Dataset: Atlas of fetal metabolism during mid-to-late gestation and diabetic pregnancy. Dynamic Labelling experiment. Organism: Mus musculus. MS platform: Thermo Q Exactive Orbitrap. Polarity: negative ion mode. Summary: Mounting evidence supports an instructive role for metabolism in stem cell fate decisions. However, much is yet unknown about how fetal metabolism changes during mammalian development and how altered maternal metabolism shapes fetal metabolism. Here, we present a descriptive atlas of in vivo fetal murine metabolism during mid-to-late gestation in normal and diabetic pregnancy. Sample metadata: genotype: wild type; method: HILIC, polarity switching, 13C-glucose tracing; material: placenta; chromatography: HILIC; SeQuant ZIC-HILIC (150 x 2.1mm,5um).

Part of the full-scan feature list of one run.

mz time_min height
628.3222 1.87 3.8e5
556.3227 1.92 1.3e7
584.3539 1.92 8.0e6
129.0541 1.92 7.3e6
115.0748 1.92 5.2e6
409.2341 1.92 5.1e6
437.2652 1.92 2.4e6
580.3227 1.92 1.8e6
435.2496 1.92 1.3e6
582.3386 1.92 1.3e6
604.3226 1.92 1.1e6
253.2160 1.92 8.7e5
328.2477 1.92 4.4e5
463.2809 1.92 4.0e5
459.2478 1.92 3.7e5
182.0443 1.92 3.4e5
160.0962 1.92 2.6e5
522.3535 1.92 2.5e5
407.2783 1.97 1.5e6
112.9840 1.97 1.2e6
170.1169 1.97 4.2e5
483.1136 1.97 3.8e5
345.2053 1.97 3.5e5
135.0435 2.02 3.3e6
172.0963 2.02 1.8e6
192.0651 2.02 1.5e6
199.1688 2.02 9.2e5
115.0385 2.02 5.9e5
172.9898 2.08 9.7e6
121.0279 2.08 8.8e6
228.9304 2.08 1.2e6
117.0541 2.08 1.1e6
162.9586 2.08 9.4e5
199.1437 2.08 4.0e5
87.0436 2.08 3.4e5
138.0544 2.08 2.7e5
178.0493 2.08 2.6e5
217.1179 2.08 2.6e5
187.1073 2.08 2.2e5
400.8658 2.13 6.1e5
